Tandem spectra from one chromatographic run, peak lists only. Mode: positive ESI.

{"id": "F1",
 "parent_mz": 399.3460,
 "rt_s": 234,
 "mz": [55.057,57.074,88.115,98.987,101.058,101.067,101.093,111.041,111.050,129.053,143.013,173.096,174.099,175.108,190.946,193.161,199.072,214.950,216.990,227.152,234.947,255.192,256.125,256.962,278.981,299.164,318.995,338.968,339.250,340.167,381.272,381.328,382.234,382.284,382.367,382.399],
 "int": [6,12,7,8,5,5,6,19,8,27,9,36,4,4,10,7,56,14,10,6,4,20,6,17,5,77,5,31,14,7,9,100,4,4,22,17]}

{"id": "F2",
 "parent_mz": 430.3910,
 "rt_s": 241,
 "mz": [121.101,165.089,174.148,297.280,318.091,395.347,413.357,413.381,430.390],
 "int": [1,1,6,17,1,4,2,2,100]}

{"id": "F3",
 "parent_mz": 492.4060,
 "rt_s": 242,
 "mz": [60.082,102.128,149.024,251.047,307.108,363.172,363.203,372.223,391.275,391.288,409.221,419.236,475.293,475.322,492.401],
 "int": [5,100,13,10,14,37,4,3,11,6,4,25,34,9,61]}

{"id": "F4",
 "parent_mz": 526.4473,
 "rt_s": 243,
 "mz": [88.114,88.122,100.107,438.439,448.354,473.441,473.478,491.462,509.444,509.465,526.442],
 "int": [63,34,5,28,11,50,23,41,6,12,100]}

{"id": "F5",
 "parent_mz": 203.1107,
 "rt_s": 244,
 "mz": [55.057,60.043,60.056,83.000,101.009,101.950,102.091,102.959,111.006,125.051,143.012,143.053,143.087,161.092,161.967],
 "int": [5,9,9,100,38,26,37,3,6,3,7,85,15,12,12]}

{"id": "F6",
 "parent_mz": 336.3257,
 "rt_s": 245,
 "mz": [53.044,57.072,67.058,95.092,127.080,149.025,151.093,215.944,249.129,252.143,277.133,294.148,294.183,301.283,319.174,319.294,336.323],
 "int": [4,8,6,3,8,12,6,7,11,8,8,12,9,12,3,41,100]}

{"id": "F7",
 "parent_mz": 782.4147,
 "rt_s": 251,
 "mz": [184.073,392.311,723.493,782.414],
 "int": [13,3,1,100]}

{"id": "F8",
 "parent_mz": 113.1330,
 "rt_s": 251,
 "mz": [56.059,56.967,67.058,71.942,95.049],
 "int": [13,7,7,100,40]}

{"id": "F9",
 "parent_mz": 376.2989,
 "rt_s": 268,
 "mz": [57.073,84.085,87.050,95.087,95.097,139.087,180.076,201.144,215.093,251.060,255.960,256.001,256.965,271.203,274.933,275.171,293.151,293.167,293.198,315.961,315.995,316.013,334.172,341.091,341.201,341.233,341.269,341.305,356.238,358.252,359.285,359.321,372.253,374.266,376.296],
 "int": [1,1,1,1,1,1,1,1,1,1,1,1,7,1,1,3,2,1,1,1,2,3,2,2,1,5,6,12,3,1,1,10,2,3,100]}

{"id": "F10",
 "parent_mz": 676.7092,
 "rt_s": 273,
 "mz": [303.307,304.308,321.316,322.320,338.340,339.344],
 "int": [5,5,9,8,100,80]}

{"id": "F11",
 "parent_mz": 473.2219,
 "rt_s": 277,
 "mz": [147.020,147.117,165.032,210.992,229.002,305.032,361.097,417.160,473.220],
 "int": [10,4,4,3,4,5,10,100,54]}

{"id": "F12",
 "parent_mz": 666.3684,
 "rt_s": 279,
 "mz": [433.156,509.191,565.251,621.311,666.369],
 "int": [3,10,6,77,100]}

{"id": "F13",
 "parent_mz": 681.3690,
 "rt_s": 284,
 "mz": [223.051,271.205,279.114,335.176,453.122,509.185,565.248,621.310,681.372],
 "int": [4,4,5,7,9,31,28,100,6]}

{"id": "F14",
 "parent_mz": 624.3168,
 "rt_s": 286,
 "mz": [223.053,224.052,272.212,273.214,279.114,280.118,281.121,282.124,335.179,336.178,337.184,338.188,399.064,400.077,435.164,436.165,454.129,455.127,456.131,510.181,510.207,511.193,512.195,566.240,567.252,568.258,622.330,624.321],
 "int": [1,1,1,1,1,1,1,1,1,1,1,1,1,1,1,1,1,2,3,1,1,7,11,1,4,11,1,100]}

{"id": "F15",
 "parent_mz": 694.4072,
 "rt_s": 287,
 "mz": [74.098,184.074,509.183,565.252,579.537,579.573,621.312,634.362,694.402],
 "int": [9,2,2,3,17,1,20,1,100]}

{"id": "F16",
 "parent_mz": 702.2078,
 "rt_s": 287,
 "mz": [184.074,223.063,267.001,281.049,297.087,341.017,355.070,355.098,371.101,429.088,445.120,519.136,643.295,644.296,644.350,667.167,667.201,685.216],
 "int": [11,13,13,17,7,33,40,5,52,36,31,4,18,100,5,11,5,8]}

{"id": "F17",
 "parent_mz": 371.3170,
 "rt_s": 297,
 "mz": [57.075,59.064,73.046,83.049,88.116,101.061,111.046,129.056,147.068,213.942,241.179,250.977,251.055,259.188,267.000,281.051,354.200,354.338,354.360,355.068,355.110],
 "int": [4,11,8,4,16,26,26,53,9,4,39,9,7,7,80,10,5,22,17,100,8]}

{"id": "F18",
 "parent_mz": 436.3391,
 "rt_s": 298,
 "mz": [71.086,113.135,149.025,167.038,213.935,252.136,261.141,271.974,271.982,275.167,353.212,376.144,391.286,406.222,419.309,419.348,436.340],
 "int": [7,3,59,16,9,5,3,8,3,11,9,7,100,6,50,8,94]}

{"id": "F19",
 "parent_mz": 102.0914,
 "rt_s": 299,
 "mz": [60.048,60.084,102.093],
 "int": [100,7,60]}

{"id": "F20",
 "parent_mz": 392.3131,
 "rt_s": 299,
 "mz": [149.023,150.026,167.034,168.036,279.163,280.164],
 "int": [100,52,12,6,4,7]}

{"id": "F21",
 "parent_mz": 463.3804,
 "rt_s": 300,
 "mz": [95.087,109.101,123.122,125.058,137.062,139.073,165.050,177.090,179.068,213.128,307.287,319.239,337.351,341.013,342.023,361.373,380.159,385.345,399.354,403.350,405.316,417.372,417.393,427.346,427.366,430.088,445.366,445.417,445.435,446.106,446.133,463.378],
 "int": [1,1,2,5,2,5,1,10,2,2,2,1,6,6,15,3,6,1,11,16,1,2,3,4,11,10,38,1,2,2,6,100]}

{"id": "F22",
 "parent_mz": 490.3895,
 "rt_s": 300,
 "mz": [83.088,100.114,149.025,204.981,326.002,364.154,391.289,407.204,455.339,490.390],
 "int": [3,57,3,2,6,4,6,12,7,100]}

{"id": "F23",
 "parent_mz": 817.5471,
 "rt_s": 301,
 "mz": [163.111,179.107,203.143,219.175,470.232,475.269,493.473,503.288,514.454,526.297,576.267,576.295,582.367,632.336,688.399,688.442,697.516,713.474,713.503,744.458,755.523,757.535,800.517,817.548],
 "int": [5,1,2,23,4,2,1,2,2,1,5,2,2,15,13,2,2,1,3,1,1,3,2,100]}

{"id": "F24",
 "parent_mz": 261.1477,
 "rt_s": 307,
 "mz": [54.990,98.976,99.979,140.000,140.014,141.006,141.040,149.073,158.996,159.034,200.971,201.065,208.199,219.131,261.147],
 "int": [4,100,14,19,3,12,14,11,5,15,4,40,6,6,8]}

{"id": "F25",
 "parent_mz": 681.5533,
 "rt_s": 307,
 "mz": [468.475,474.470,492.478,498.488,622.480,681.554],
 "int": [3,1,2,16,33,100]}

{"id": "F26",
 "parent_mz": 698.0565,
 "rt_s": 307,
 "mz": [514.459,515.462,638.453,639.455],
 "int": [38,51,57,100]}

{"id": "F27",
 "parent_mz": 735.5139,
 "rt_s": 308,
 "mz": [184.072,416.189,444.203,444.231,459.764,459.789,474.457,503.292,514.460,552.470,552.489,610.376,624.405,638.448,638.487,639.476,654.426,675.961,676.467,677.548,697.525,698.524,705.510,714.419,714.439,714.487,735.520],
 "int": [5,3,3,3,2,2,3,4,20,5,3,3,4,19,2,4,3,11,11,14,55,3,29,2,3,3,100]}

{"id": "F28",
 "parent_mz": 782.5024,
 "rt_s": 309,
 "mz": [184.072,514.459,599.493,638.450,697.523,724.538,782.503],
 "int": [21,10,3,30,100,4,75]}

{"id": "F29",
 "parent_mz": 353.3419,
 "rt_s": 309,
 "mz": [69.072,84.084,95.086,127.089,157.126,181.058,270.108,285.272,285.278],
 "int": [100,17,9,23,12,3,12,22,8]}

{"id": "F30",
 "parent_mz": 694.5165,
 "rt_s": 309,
 "mz": [184.074,280.267,357.253,474.451,474.467,474.486,492.462,492.485,492.527,579.528,579.589,624.395,654.420,664.983,665.003,669.469,694.516],
 "int": [1,2,1,4,4,5,3,10,1,20,2,1,4,3,3,2,100]}

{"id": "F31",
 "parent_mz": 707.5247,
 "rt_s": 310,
 "mz": [104.113,184.074,185.077,280.246,346.015,461.784,474.482,492.477,492.533,494.486,500.478,518.491,518.513,524.503,524.530,643.356,647.729,648.499,650.444,677.983],
 "int": [5,25,5,6,19,7,15,27,10,31,15,24,13,63,27,9,11,100,11,38]}

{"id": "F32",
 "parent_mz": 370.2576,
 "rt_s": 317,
 "mz": [57.076,86.097,118.920,162.947,166.057,184.078,222.022,262.248,269.119,269.143,331.712,331.734,353.174,353.336,355.241,361.248,361.283,370.257],
 "int": [1,2,3,33,3,4,7,19,2,2,2,1,4,2,3,15,2,100]}

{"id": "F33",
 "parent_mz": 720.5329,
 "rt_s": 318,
 "mz": [184.073,262.257,280.263,346.014,461.789,500.482,501.485,518.494,636.413,650.435,654.409,680.429,690.997,691.501,720.533],
 "int": [2,1,2,1,2,10,1,8,1,1,1,3,5,2,100]}

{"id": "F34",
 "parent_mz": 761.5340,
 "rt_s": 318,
 "mz": [104.107,184.073,185.077,219.173,444.222,472.781,500.474,540.472,541.494,632.335,664.466,680.434,680.461,688.399,701.989,702.492,702.567,703.568,723.540,723.601,724.546,731.525,732.020,740.013,740.487,744.460],
 "int": [5,22,4,75,18,8,3,20,5,21,44,6,4,23,10,6,5,32,100,4,12,61,13,4,5,24]}

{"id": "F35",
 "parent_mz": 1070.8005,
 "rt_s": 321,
 "mz": [104.107,664.473,720.522,723.536,1070.807],
 "int": [2,2,12,8,100]}

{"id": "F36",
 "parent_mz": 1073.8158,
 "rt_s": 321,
 "mz": [540.476,664.470,723.541,724.541,724.573,1073.817],
 "int": [5,19,100,10,6,44]}

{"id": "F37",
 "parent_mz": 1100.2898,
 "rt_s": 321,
 "mz": [540.470,664.452,665.478,699.570,723.500,723.548,724.514,724.538,724.564,1100.284],
 "int": [7,18,6,5,17,77,5,5,3,100]}

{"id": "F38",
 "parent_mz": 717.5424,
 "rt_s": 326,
 "mz": [184.073,528.478,540.474,652.470,658.415,664.458,711.540,712.561],
 "int": [71,13,20,31,5,18,100,7]}

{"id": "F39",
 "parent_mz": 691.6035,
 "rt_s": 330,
 "mz": [184.073,185.076,186.077,673.559],
 "int": [100,34,14,4]}

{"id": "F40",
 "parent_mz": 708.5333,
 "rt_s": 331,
 "mz": [184.075,280.265,455.776,488.479,488.506,506.493,638.414,642.420,668.434,678.990,679.054,699.930,706.246,706.270,708.531],
 "int": [5,3,1,12,3,15,1,1,10,10,1,1,1,1,100]}

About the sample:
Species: Homo sapiens
Study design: Obese subfertile women underwent a very low energy diet with liquid meal replacement or standard dietary counseling and education. Plasma was profiled before and after the intervention to assess metabolic effects of weight reduction.
Material: plasma
Project: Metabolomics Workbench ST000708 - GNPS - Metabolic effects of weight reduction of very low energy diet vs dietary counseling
